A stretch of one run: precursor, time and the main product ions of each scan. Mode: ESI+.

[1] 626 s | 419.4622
    Peak m/z     Relative
=========================
     123.092           11
     193.170           14
     201.209           12
     209.167           13
     217.177           14
     219.190           13
     235.233           13
     263.279           14
     264.275           12
     287.235           12
     289.283           11
     291.352           11
     306.270           10
     333.306           11
     333.335           13
     351.368           11
     359.670           12
     361.389           12
     401.479           16
     403.476           11
     417.480           16
     419.458          100

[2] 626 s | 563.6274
    Peak m/z     Relative
=========================
      99.026            8
     113.144            8
     159.031           46
     165.160            9
     176.122            8
     227.049          100
     280.285            8
     321.236            7
     322.351            9
     325.344            7
     360.382            8
     361.420            7
     419.494            8
     499.597            8
     499.718            7
     501.655            9
     502.306            8
     520.808           12
     561.600            9
     561.652           14
     561.960            8
     563.626           55

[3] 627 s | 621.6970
    Peak m/z     Relative
=========================
     159.027           22
     209.171           14
     219.022           15
     225.934           15
     227.051           56
     227.093           14
     233.220           15
     247.159           19
     265.288           17
     283.292           15
     305.337           15
     319.319           16
     322.311           15
     409.431           17
     439.444           15
     510.786           28
     557.632           17
     590.652           18
     619.651           18
     619.684           22
     619.772           24
     621.693          100

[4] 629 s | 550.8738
    Peak m/z     Relative
=========================
     123.093           56
     123.166           52
     124.100           46
     129.144           53
     155.175           60
     164.156           59
     221.170           60
     227.047           70
     236.225           50
     265.214           47
     266.259           48
     282.275           60
     283.198           48
     313.337           53
     362.389           53
     380.153           52
     453.084           55
     480.784           57
     491.501           61
     517.578           81
     548.592           96
     548.826          100

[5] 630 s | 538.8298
    Peak m/z     Relative
=========================
     117.143           11
     121.118           13
     123.165           11
     135.072           11
     147.131           10
     193.161           12
     201.055           11
     221.206           13
     237.199           11
     240.200           12
     259.245           11
     299.182           16
     416.209           17
     479.720           12
     485.575           11
     492.760           25
     493.770           15
     502.705           15
     520.804           12
     536.809           78
     536.828           79
     538.822          100

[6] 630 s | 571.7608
    Peak m/z     Relative
=========================
      65.906            9
     137.116            9
     227.051           13
     275.287            9
     282.103            9
     283.267            9
     291.248            9
     319.247            8
     349.433            9
     363.082           10
     367.380            9
     389.354            9
     459.554            9
     463.510           17
     513.687           11
     514.703           11
     519.449           10
     535.469           37
     569.696           11
     569.742           24
     570.114           16
     571.753          100

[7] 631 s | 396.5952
    Peak m/z     Relative
=========================
     109.146           56
     116.152           73
     142.185           68
     169.157           56
     173.144           64
     184.187           65
     193.026           58
     204.192           58
     216.226           61
     235.230           67
     250.202           61
     259.253           56
     301.221           61
     307.286           59
     335.357           70
     337.379           61
     341.328           79
     355.397           80
     363.351           56
     383.341           56
     394.386          100
     394.433           65

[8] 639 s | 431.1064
    Peak m/z     Relative
=========================
     133.147            8
     145.147            8
     159.031           91
     163.140            9
     193.169            8
     219.866            8
     223.190            9
     227.048          100
     228.051           11
     229.055           12
     249.212            9
     261.265           11
     265.257            9
     273.252           10
     293.269           13
     333.335            9
     352.426            8
     413.477            8
     429.377           12
     429.443           14
     429.486           19
     429.518           27

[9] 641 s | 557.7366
    Peak m/z     Relative
=========================
     111.132           10
     126.893           10
     159.032           24
     167.108           10
     217.017           17
     283.133           11
     319.325           10
     361.324           12
     377.389           11
     464.724           11
     480.185           10
     487.597           10
     497.583           11
     501.541           11
     554.604           20
     554.733           18
     555.595           11
     555.640           15
     555.679           22
     555.716           15
     556.087           13
     557.733          100

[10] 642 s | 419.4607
    Peak m/z     Relative
=========================
      91.093           12
     107.131           14
     149.159           14
     159.027           14
     161.201           14
     193.206           13
     214.111           13
     221.153           27
     233.215           13
     254.011           13
     265.226           14
     279.317           13
     289.299           14
     331.367           13
     335.375           12
     359.424           16
     361.360           22
     391.404           13
     401.476           18
     417.438           22
     417.485           27
     419.459          100

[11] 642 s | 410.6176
    Peak m/z     Relative
=========================
     123.133           54
     123.164           55
     158.068           47
     178.230           58
     191.191           66
     193.168           52
     215.123           66
     225.200           48
     249.221           47
     277.269           59
     292.300           59
     293.298           55
     294.239           52
     295.186           53
     309.300           51
     331.247           54
     336.346           52
     343.310          100
     349.344           53
     350.253           57
     351.326           48
     355.378           73

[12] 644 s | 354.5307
    Peak m/z     Relative
=========================
      57.908           57
      65.981           51
      98.137           43
     102.134           62
     121.155          100
     151.182           51
     161.047           44
     162.137           44
     167.215           40
     179.070           73
     181.124           51
     187.199           48
     192.147           51
     198.916           45
     213.131           42
     239.291           83
     243.168           47
     245.215           42
     289.224           43
     293.318           47
     327.339           52
     351.348           53

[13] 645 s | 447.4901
    Peak m/z     Relative
=========================
     107.002            9
     127.163            8
     137.113            8
     149.089            9
     159.045            8
     179.067           11
     179.110            8
     192.227            9
     193.167           14
     235.233           13
     236.239           10
     259.150            9
     280.263            8
     333.304            8
     361.362            8
     388.455            8
     389.480           14
     427.466            8
     431.509            8
     445.481           19
     445.537           16
     447.491          100

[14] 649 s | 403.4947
    Peak m/z     Relative
=========================
     101.103           36
     157.150           39
     161.135           38
     169.122           42
     209.240           35
     221.225           36
     231.207           37
     233.218           42
     261.254           36
     279.280           37
     304.313           36
     331.359           39
     333.383           34
     335.345           35
     345.277           40
     345.353           55
     345.379           55
     357.395           36
     387.380           36
     401.438           45
     401.481           65
     403.498          100

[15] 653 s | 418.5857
    Peak m/z     Relative
=========================
     105.038           67
     123.158           81
     137.120           72
     149.124           79
     211.191           74
     213.105           74
     219.215           67
     219.245           67
     259.269           67
     262.271           71
     263.278           74
     271.263           72
     277.193           86
     289.262           67
     293.270           83
     326.328           81
     329.344           81
     333.319           71
     349.348           69
     355.397           69
     357.434          100
     400.458           71

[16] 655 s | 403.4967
    Peak m/z     Relative
=========================
     113.147           64
     163.181           52
     164.179           56
     173.209           46
     207.230           75
     219.189           49
     237.219           65
     251.201           44
     259.250           44
     271.270           54
     273.286           45
     277.266           51
     293.253           51
     293.298           52
     313.378           48
     321.385           48
     345.317           69
     347.383           51
     353.198           47
     359.314           52
     401.484           46
     403.496          100

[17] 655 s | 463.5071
    Peak m/z     Relative
=========================
     109.146           10
     111.127           11
     125.151           12
     136.173           14
     142.117           11
     221.259           10
     223.203           10
     290.136           11
     303.336           14
     319.331           11
     331.331           10
     337.310           10
     375.415           11
     401.484           15
     403.414           10
     403.493           10
     405.408           13
     461.424           15
     461.474           26
     461.529           34
     461.564           24
     463.507          100

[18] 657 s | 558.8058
    Peak m/z     Relative
=========================
     133.124           16
     133.147           14
     159.028           17
     179.225           15
     193.131           14
     227.048           23
     235.233           17
     297.291           16
     297.337           14
     420.385           15
     446.258           16
     494.502           17
     499.485           16
     501.603           16
     513.479           17
     517.529           17
     528.577           15
     555.726           37
     556.731           18
     557.110           16
     557.157           16
     558.807          100

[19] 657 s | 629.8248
    Peak m/z     Relative
=========================
     207.198           13
     209.186           11
     227.050           58
     235.281           11
     245.259           12
     263.281           11
     269.078           18
     281.264           11
     331.405           16
     349.322           11
     351.349           12
     363.085           19
     375.340           16
     377.388           12
     407.366           11
     501.605           13
     541.766           19
     599.148           13
     612.804           14
     627.771           14
     627.818           54
     629.829          100

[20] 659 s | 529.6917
    Peak m/z     Relative
=========================
     113.109           24
     149.160           20
     159.037           18
     177.224           20
     201.039           20
     245.226           33
     248.103           20
     275.256           18
     281.337           19
     306.304           18
     319.366           31
     321.945           18
     329.409           20
     400.251           19
     403.422           19
     459.440           18
     473.493           18
     527.068           20
     527.549           33
     527.670           36
     527.710           35
     529.695          100

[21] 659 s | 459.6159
    Peak m/z     Relative
=========================
     148.187           58
     192.194           65
     203.206           57
     207.155           60
     233.176           62
     246.266           58
     251.230           58
     272.326           56
     275.334           73
     307.283           65
     343.299           68
     348.372           56
     362.407          100
     373.395           68
     375.456           65
     388.472           66
     392.476           57
     402.482           68
     403.491           65
     410.292           66
     444.538           58
     457.555           91

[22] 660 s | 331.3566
    Peak m/z     Relative
=========================
     105.998           11
     111.099           19
     121.150           12
     138.132            7
     160.168            9
     161.126            7
     179.213           10
     207.239            6
     213.202           10
     255.266            8
     258.123            7
     259.271           16
     272.238            8
     273.268            8
     273.293            9
     275.285           11
     303.319           12
     314.358            8
     319.272           11
     329.226           11
     329.341           12
     331.353          100

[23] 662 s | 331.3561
    Peak m/z     Relative
=========================
      91.090           14
      93.111           19
      99.125           16
     107.130           18
     119.138           16
     121.150           18
     131.132           23
     146.162           18
     174.204           14
     184.198           22
     203.199           16
     213.172           16
     271.232           12
     273.254           12
     280.294           24
     313.315           16
     324.138           12
     325.118            5
     329.325           20
     331.355          100

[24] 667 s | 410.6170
    Peak m/z     Relative
=========================
     115.888           61
     123.094           84
     123.136          100
     135.146           83
     165.198           60
     172.191           64
     177.203           52
     209.171           61
     224.191           49
     226.172           58
     233.279           58
     236.155           58
     236.247           73
     240.244           53
     242.219           60
     261.305           53
     265.268           55
     279.281           52
     337.402           51
     348.333           78
     368.374           48
     391.443           53

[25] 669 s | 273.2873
    Peak m/z     Relative
=========================
     106.130           36
     114.140           29
     133.087            5
     157.163           27
     164.215           39
     179.185           31
     186.201           36
     197.194           22
     216.219           33
     273.286          100

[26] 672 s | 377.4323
    Peak m/z     Relative
=========================
     108.102           28
     113.111           26
     123.094           27
     137.125           22
     137.157           25
     158.190           27
     243.955           23
     251.199           25
     261.228           24
     273.264           25
     275.321           26
     288.349           28
     289.266           26
     310.317           32
     321.315           28
     329.320           24
     375.345           47
     375.378           35
     375.388           23
     375.417          100
     375.446           41
     377.432           29

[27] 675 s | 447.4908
    Peak m/z     Relative
=========================
     123.097           25
     131.123            9
     135.142            9
     159.037           15
     179.068           16
     191.150            9
     208.118            8
     219.229           10
     245.959            9
     291.353           15
     308.281            8
     309.264            8
     348.350            9
     361.384           10
     377.331            9
     389.476            9
     399.400            9
     402.495            9
     427.482           10
     445.477           20
     445.543           11
     447.493          100

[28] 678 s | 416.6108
    Peak m/z     Relative
=========================
     109.116           73
     109.144           63
     171.140           61
     173.982           64
     193.170           70
     194.175           70
     199.239           72
     207.150           61
     213.111           80
     245.243           86
     273.319           80
     273.342           72
     289.279           61
     293.260           67
     313.332          100
     316.373           63
     349.374           63
     351.337           72
     359.383           80
     371.404           66
     398.481           63
     414.472           66

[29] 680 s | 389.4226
    Peak m/z     Relative
=========================
     107.099           47
     179.158           52
     193.206           48
     215.130           45
     229.954           49
     233.225           47
     263.285           59
     273.258           47
     277.265           46
     283.282           47
     285.291           62
     293.296           45
     294.040           53
     299.333           48
     305.356           47
     331.378          100
     333.327           60
     354.920           51
     369.084           58
     387.337           56
     387.417           96
     387.464           66

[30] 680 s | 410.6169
    Peak m/z     Relative
=========================
      97.116           94
     107.140           77
     109.116           94
     121.120           83
     124.104           87
     125.864           94
     159.040           85
     165.165           88
     174.829          100
     179.193           79
     193.211           94
     195.195           79
     196.160           77
     207.179           77
     235.236          100
     261.197           88
     313.246           88
     321.280           79
     363.396           88
     372.341           90
     377.405           87
     393.407           85

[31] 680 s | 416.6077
    Peak m/z     Relative
=========================
      95.131           67
     123.146           60
     179.190           59
     195.192           48
     207.233           49
     215.173           53
     219.166           56
     235.236          100
     259.276           56
     270.197           53
     279.256           89
     287.286           54
     293.269           62
     342.373           75
     347.415           54
     349.347           48
     359.382           88
     359.419           78
     361.421           60
     375.428           60
     401.418           49
     401.490           54

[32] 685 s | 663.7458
    Peak m/z     Relative
=========================
      95.132           23
      99.096           22
     149.168           23
     159.037           33
     198.214           22
     226.956           25
     227.060           62
     295.322           22
     309.269           21
     349.321           24
     353.056           22
     357.363           29
     451.383           28
     495.502           48
     496.510           36
     522.839           26
     551.584          100
     552.593           34
     607.675           37
     660.884           35
     661.816           51
     663.739           42

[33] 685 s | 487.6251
    Peak m/z     Relative
=========================
     131.132           40
     137.123           40
     151.049           38
     197.237           37
     229.057           36
     234.298           41
     249.258           39
     303.329           35
     327.350           36
     345.391           35
     347.342           36
     351.301           38
     365.043           40
     376.390           35
     392.429           36
     417.465           36
     419.440           37
     429.425           69
     430.527           35
     467.541           46
     485.513           68
     485.592          100

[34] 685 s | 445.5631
    Peak m/z     Relative
=========================
     123.116           42
     126.143           40
     169.124           36
     171.045           44
     175.117           39
     175.186           40
     183.149           47
     191.075           36
     235.231           39
     242.175           39
     262.270           42
     277.305           46
     333.356           39
     335.332           36
     355.379           41
     357.412           48
     372.792           41
     377.419           38
     389.434           38
     399.452           39
     411.427           38
     443.521          100

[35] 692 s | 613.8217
    Peak m/z     Relative
=========================
     107.096           10
     134.037           11
     135.061           15
     151.106           11
     175.208           12
     187.191           11
     217.009           14
     241.203           11
     243.058           12
     335.388           11
     355.225           17
     373.423           11
     478.452           12
     543.741           11
     549.604           12
     555.715           11
     555.762           14
     583.633           12
     584.605           11
     611.611           18
     611.797           44
     613.815          100

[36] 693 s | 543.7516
    Peak m/z     Relative
=========================
     151.143            6
     159.035           12
     195.189            7
     215.123            6
     218.179            6
     227.047            9
     233.212            6
     251.223            6
     313.966            6
     349.351            6
     401.385            6
     445.498            7
     455.551            6
     462.481            6
     528.584            6
     540.843            7
     541.578            8
     541.642            7
     541.654            7
     541.690           16
     541.725           26
     543.746          100

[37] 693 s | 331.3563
    Peak m/z     Relative
=========================
     119.136           60
     122.098           69
     147.171           69
     148.178           69
     165.201           55
     170.171           64
     187.966           62
     193.170           38
     203.153          100
     209.212           62
     209.961           59
     216.225           50
     259.176           90
     259.278           71
     263.232           55
     273.227           60
     273.258           64
     273.289           69
     290.163           38
     290.352           71
     329.333           71
     329.358           48

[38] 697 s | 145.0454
    Peak m/z     Relative
=========================
     104.001          100
     105.998           55
     107.005           23
     122.019           97
     123.026           54
     123.949           47
     124.017           40
     125.013           23
     131.119           33
     132.021           75
     132.126           32
     133.020           23
     134.019           29

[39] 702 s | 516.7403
    Peak m/z     Relative
=========================
     108.012           44
     137.119           41
     151.098           44
     159.029          100
     176.027           46
     205.136           53
     205.227           43
     219.231           45
     221.281           52
     227.047           85
     285.241           43
     345.338           44
     375.414           45
     378.362           52
     378.428           40
     409.491           44
     416.347           49
     417.489           42
     458.519           42
     459.465           49
     462.525           43
     514.762           43

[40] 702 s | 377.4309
    Peak m/z     Relative
=========================
      95.125           47
     121.114           51
     123.092           43
     123.130           44
     127.035           43
     145.165           41
     153.133           43
     183.176           40
     193.160           42
     207.219           57
     212.209           52
     233.156           51
     249.215           48
     263.204           44
     267.312           45
     291.348           43
     317.348           48
     331.404           43
     333.349           40
     335.405           45
     359.411           46
     375.407          100

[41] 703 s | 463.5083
    Peak m/z     Relative
=========================
     159.031           18
     191.183           19
     214.175           18
     233.221           22
     249.255           33
     279.287           22
     284.256           18
     305.346           30
     308.362           18
     313.356           22
     319.360           19
     321.274           19
     351.385           23
     387.404           19
     390.424           21
     401.428           21
     402.474           18
     417.483           23
     445.515           18
     445.677           22
     461.469           58
     463.506          100

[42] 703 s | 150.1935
    Peak m/z     Relative
=========================
     106.113          100
     118.103           54
     119.114           46
     120.130           38
     122.137           13
     130.121           46
     133.135           66
     134.161           44
     134.960           37
     135.164           76
     136.100           43
     137.147           46

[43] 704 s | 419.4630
    Peak m/z     Relative
=========================
     109.149           26
     111.130           29
     159.030           26
     193.161           25
     207.186           27
     211.112           30
     226.171           28
     235.228           26
     237.204           25
     247.222           29
     277.294           61
     287.276           26
     289.253           27
     309.347           30
     333.379           26
     352.302           32
     362.407           29
     365.309           26
     401.363           28
     401.459           27
     417.430           80
     417.477          100

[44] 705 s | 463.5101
    Peak m/z     Relative
=========================
      56.998           39
     106.997           33
     109.147           48
     139.181           42
     244.223           38
     248.240           35
     259.174           34
     261.223           40
     264.327           43
     278.312           43
     287.276           33
     299.322           34
     305.261           33
     331.383           39
     339.263           35
     373.431           43
     393.394           41
     443.545           36
     461.437           61
     461.474           78
     461.514           64
     461.551          100

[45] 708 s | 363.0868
    Peak m/z     Relative
=========================
      91.014           33
     104.000           17
     123.095           27
     135.111           19
     152.182           18
     159.033           98
     179.111           17
     179.220           20
     191.153           19
     223.191           16
     227.050           33
     233.219           20
     249.177           18
     249.217           17
     265.263           17
     273.295           16
     301.282           30
     315.333           20
     332.320           18
     345.360           17
     361.389           67
     361.430          100

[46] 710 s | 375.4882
    Peak m/z     Relative
=========================
     120.133           43
     127.095           40
     164.813           39
     171.037           43
     191.151           49
     193.179           52
     208.986           39
     233.180           52
     241.150           39
     250.232           53
     275.289           58
     277.269           69
     289.311           42
     290.344           40
     300.343           40
     303.286           43
     304.361           38
     317.326           45
     317.354           46
     321.315           41
     356.308           39
     373.387          100

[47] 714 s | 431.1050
    Peak m/z     Relative
=========================
      91.018           32
     123.098           42
     133.117           31
     147.135           31
     159.032          100
     163.143           57
     164.876           33
     190.213           34
     191.153           34
     203.229           35
     205.146           31
     211.212           40
     227.054           64
     233.191           43
     249.216           47
     252.291           32
     289.272           34
     291.246           60
     331.403           34
     371.405           64
     374.408           33
     429.455           75

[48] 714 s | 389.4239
    Peak m/z     Relative
=========================
     159.193            6
     165.124            5
     179.142            7
     180.073            7
     186.204            6
     202.093            6
     217.175            6
     260.267            8
     275.244            6
     305.294            7
     319.304            5
     319.333            8
     319.386            6
     323.289            6
     331.332            9
     332.348            7
     333.348            6
     344.255            6
     373.099            6
     387.409            7
     387.456            7
     389.423          100

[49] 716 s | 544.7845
    Peak m/z     Relative
=========================
     107.104           37
     123.135           31
     159.057           32
     179.073           33
     193.173           35
     208.205           37
     277.194           35
     277.273           32
     287.336           34
     303.281           57
     335.316           38
     359.421           32
     368.994           36
     378.441           34
     437.453           36
     457.537           82
     475.544           33
     510.570           32
     541.664           34
     542.807           54
     542.839           35
     544.787          100

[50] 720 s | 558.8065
    Peak m/z     Relative
=========================
     122.152           16
     159.034           14
     194.173           14
     195.156           14
     217.015           27
     219.018           20
     227.049           20
     309.043           13
     317.291           13
     347.413           14
     362.423           12
     373.410           12
     385.389           14
     385.425           12
     399.073           13
     495.485           13
     497.651           17
     516.736           42
     517.828           13
     555.673           12
     556.690           17
     558.807          100

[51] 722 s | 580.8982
    Peak m/z     Relative
=========================
     159.037           25
     175.017           22
     192.193           22
     227.051          100
     233.226           22
     243.032           36
     244.047           36
     279.316           23
     287.222           23
     313.274           23
     319.331           33
     321.351           24
     407.445           31
     442.233           23
     492.771           34
     493.772           30
     521.697           23
     525.674           31
     533.705           29
     562.853           37
     577.703           24
     579.074           27

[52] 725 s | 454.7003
    Peak m/z     Relative
=========================
     123.091           57
     179.170           42
     201.127           42
     208.189           44
     235.190           42
     239.264           53
     262.267           57
     280.333           52
     296.208           51
     314.307           43
     324.280           46
     345.339           52
     359.395           43
     367.382           48
     386.349           42
     389.454           45
     396.263           48
     411.863           41
     419.361           51
     419.431           49
     436.663          100
     452.660           58

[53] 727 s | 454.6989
    Peak m/z     Relative
=========================
     123.090           53
     145.140           49
     172.183           60
     176.022           52
     221.172           51
     259.195           51
     281.280           51
     295.288           62
     313.278           46
     317.318           62
     319.345           46
     329.346           47
     341.279           48
     353.349           66
     363.398           47
     373.388           78
     377.387           51
     387.335           52
     418.436           57
     436.660          100
     437.664           66
     452.658           49

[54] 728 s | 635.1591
    Peak m/z     Relative
=========================
      91.010            5
      92.017            4
     114.135            4
     159.026           18
     166.155            5
     167.132            4
     226.118            4
     227.043          100
     235.186            5
     342.350            4
     363.072            9
     365.077            4
     387.175            4
     417.366            4
     423.394            5
     495.338            4
     501.559            5
     522.758            5
     525.792            5
     563.076            6
     632.618            4
     632.733            4

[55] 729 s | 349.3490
    Peak m/z     Relative
=========================
      91.105           84
     123.089           48
     151.176           79
     163.147          100
     163.175           67
     185.191           43
     191.140           45
     193.161           61
     194.165           72
     195.151           49
     205.133           54
     207.213           76
     214.199           63
     280.239           46
     289.281           49
     293.286           52
     303.300           51
     304.285           60
     307.296           48
     330.308           66
     347.339           84
     347.395           55

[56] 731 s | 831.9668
    Peak m/z     Relative
=========================
     217.013           25
     244.052           23
     253.210           26
     273.225           24
     313.294           20
     321.297           21
     363.084           38
     377.465           20
     390.732           24
     421.349           25
     431.094           35
     459.082           24
     489.080           20
     522.820          100
     523.822           33
     564.562           23
     626.084           22
     679.829           21
     727.893           21
     761.147           22
     771.987           21
     830.042           31

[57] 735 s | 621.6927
    Peak m/z     Relative
=========================
     164.146           19
     165.206           19
     181.162           17
     192.228           18
     207.227           20
     217.015           23
     227.050           27
     235.232           18
     266.248           17
     283.130           20
     319.329           21
     363.446           17
     380.405           17
     391.428           18
     409.416           17
     487.529           17
     497.046           17
     520.820           26
     558.572           19
     619.674           33
     619.785           34
     621.694          100

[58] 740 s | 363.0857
    Peak m/z     Relative
=========================
      91.018           19
     147.069           13
     159.033           69
     165.155           12
     182.029           11
     208.225           12
     217.239           11
     225.203           11
     227.051           30
     227.086           11
     249.246           11
     249.287           10
     251.240           11
     275.320           11
     301.273           10
     301.314           13
     317.319           12
     317.344           14
     338.957           10
     361.318           35
     361.389           52
     361.430          100

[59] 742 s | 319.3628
    Peak m/z     Relative
=========================
     135.136           23
     149.160           36
     161.194           40
     165.157           38
     176.187           34
     184.056           34
     187.213           15
     195.181           29
     260.250           30
     261.261          100
     261.292           20
     263.236           28
     275.284           20
     290.288           20
     317.327           29
     319.365           34

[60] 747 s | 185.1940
    Peak m/z     Relative
=========================
     106.000           41
     128.136           25
     153.120           27
     156.145           33
     169.150          100
     170.161           52
     182.172           40
     183.176           37

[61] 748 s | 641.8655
    Peak m/z     Relative
=========================
     106.999           47
     122.154           50
     218.010           46
     225.198           44
     227.059          100
     242.094           42
     265.189           43
     266.308           46
     291.306           39
     295.254           49
     315.265           46
     319.354           89
     329.352           40
     330.259           48
     378.370           39
     387.101           46
     511.010           42
     537.699           41
     571.793           40
     584.744           41
     639.701           48
     639.869           56

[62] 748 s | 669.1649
    Peak m/z     Relative
=========================
     122.148           32
     159.038           52
     227.063          100
     268.114           29
     297.265           29
     310.302           35
     323.332           29
     325.213           31
     363.099           55
     369.062           38
     369.372           32
     391.413           31
     407.360           32
     426.461           29
     469.359           33
     529.309           31
     536.246           34
     571.146           29
     583.389           41
     630.682           30
     638.680           30
     665.763           34

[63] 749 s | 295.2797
    Peak m/z     Relative
=========================
      91.017           81
     123.138           44
     123.167           54
     124.136           62
     134.172           56
     135.140           44
     146.068           54
     149.935          100
     151.144           44
     159.041           47
     162.167           68
     163.148           63
     164.214           46
     165.059           43
     179.075           65
     222.234           47
     223.232           49
     233.215           53
     235.231           56
     265.261           51
     280.300           59
     293.325           76

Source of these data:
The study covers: Acropora, Porites
MS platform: maXis
Setting: Vostok island
Extract: 70% methanol
Method: maXis qTOF positive mode
Material: coral or algae tissue disc
Transect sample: D
Study: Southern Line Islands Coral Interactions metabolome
